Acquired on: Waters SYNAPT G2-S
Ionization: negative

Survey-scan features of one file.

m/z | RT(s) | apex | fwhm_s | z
242.139 | 214 | 4.7e3 | 4 | 1
321.153 | 214 | 2.2e3 | 7 | 1
385.090 | 214 | 1.8e3 | 5 | -
688.122 | 214 | 1.2e3 | 6 | 1
531.038 | 214 | 1.1e3 | 4 | -
309.143 | 214 | 1.0e3 | 4 | -
361.147 | 214 | 1.0e3 | 7 | -
406.204 | 214 | 9.1e2 | 4 | -
231.123 | 214 | 7.5e2 | 5 | -
667.145 | 214 | 7.2e2 | 4 | -
392.179 | 214 | 6.0e2 | 5 | -
879.318 | 214 | 5.5e2 | 9 | -
139.040 | 214 | 4.6e2 | 28 | -
273.168 | 214 | 4.0e2 | 6 | -
171.102 | 214 | 3.8e2 | 15 | -
130.966 | 214 | 3.7e2 | 5 | -
567.033 | 214 | 3.7e2 | 4 | -
287.056 | 214 | 3.4e2 | 14 | -
537.057 | 214 | 3.4e2 | 10 | -
417.208 | 215 | 5.0e2 | 20 | -
174.955 | 215 | 4.7e2 | 10 | -
435.124 | 215 | 4.0e2 | 10 | -
404.169 | 215 | 3.3e2 | 23 | -
199.134 | 215 | 3.1e2 | 6 | -
127.076 | 215 | 2.9e2 | 12 | -
413.141 | 216 | 2.4e3 | 5 | 1
359.133 | 216 | 2.3e3 | 4 | -
371.168 | 216 | 2.2e3 | 5 | -
489.063 | 216 | 1.4e3 | 4 | -
773.184 | 216 | 9.3e2 | 4 | -
149.060 | 216 | 4.9e2 | 6 | -
431.096 | 216 | 4.0e2 | 6 | -
283.152 | 216 | 3.5e2 | 8 | -
171.066 | 216 | 2.5e2 | 9 | -
218.996 | 217 | 4.1e3 | 25 | 1
324.154 | 217 | 3.7e3 | 4 | -
193.035 | 217 | 2.8e3 | 4 | -
177.095 | 217 | 1.6e3 | 4 | -
218.085 | 217 | 1.2e3 | 4 | -
211.060 | 217 | 5.5e2 | 15 | -
441.172 | 217 | 4.8e2 | 6 | -
248.094 | 217 | 3.5e2 | 24 | -
299.147 | 217 | 3.4e2 | 41 | -
566.125 | 217 | 3.4e2 | 4 | -
379.174 | 217 | 3.4e2 | 33 | -
502.012 | 217 | 2.8e2 | 15 | -
271.153 | 218 | 2.1e3 | 5 | -
415.193 | 218 | 8.7e2 | 4 | -
137.024 | 218 | 8.1e2 | 6 | -
215.128 | 218 | 4.9e2 | 6 | -
199.095 | 218 | 4.7e2 | 10 | -
422.148 | 218 | 4.6e2 | 6 | -
217.108 | 218 | 3.9e2 | 8 | -
251.127 | 218 | 3.7e2 | 9 | -
270.007 | 218 | 3.3e2 | 17 | -
343.136 | 218 | 3.2e2 | 9 | -
184.097 | 219 | 2.9e3 | 6 | -
240.123 | 219 | 1.9e3 | 5 | -
606.250 | 219 | 7.2e2 | 4 | -
171.138 | 219 | 5.6e2 | 5 | -
413.178 | 219 | 4.4e2 | 9 | -
449.197 | 219 | 4.3e2 | 16 | -
449.104 | 220 | 2.9e3 | 6 | 1
805.317 | 220 | 2.7e3 | 5 | -
345.153 | 220 | 2.1e3 | 6 | -
218.048 | 220 | 2.1e3 | 18 | -
273.075 | 220 | 9.3e2 | 6 | -
624.198 | 220 | 7.0e2 | 6 | -
435.225 | 220 | 4.3e2 | 8 | -
214.107 | 220 | 3.9e2 | 10 | -
301.072 | 220 | 2.8e2 | 13 | -
175.097 | 222 | 3.0e3 | 4 | -
241.086 | 222 | 2.5e3 | 5 | -
658.148 | 222 | 2.5e3 | 5 | 1
863.192 | 222 | 1.8e3 | 4 | -
501.066 | 222 | 1.3e3 | 4 | -
297.169 | 222 | 7.1e2 | 5 | -
176.028 | 222 | 5.3e2 | 6 | -
227.163 | 222 | 4.6e2 | 6 | -
114.027 | 222 | 3.4e2 | 14 | -
515.074 | 222 | 3.4e2 | 7 | -
157.013 | 222 | 3.2e2 | 8 | -
622.184 | 223 | 2.6e3 | 3 | -
399.161 | 223 | 1.6e3 | 6 | -
272.052 | 223 | 1.3e3 | 9 | -
267.122 | 223 | 1.1e3 | 5 | -
435.218 | 223 | 7.4e2 | 10 | -
270.047 | 223 | 4.4e2 | 16 | -
654.175 | 223 | 2.8e2 | 7 | -
447.178 | 223 | 2.6e2 | 14 | -
445.073 | 224 | 3.8e3 | 7 | -
344.114 | 224 | 9.2e2 | 10 | -
311.147 | 224 | 8.9e2 | 6 | -
871.216 | 224 | 8.7e2 | 3 | 1
331.138 | 224 | 8.3e2 | 4 | -
443.184 | 224 | 7.6e2 | 6 | -
650.140 | 224 | 7.5e2 | 4 | -
320.931 | 224 | 4.6e2 | 8 | -
376.138 | 224 | 3.8e2 | 16 | -
479.107 | 224 | 2.8e2 | 8 | -
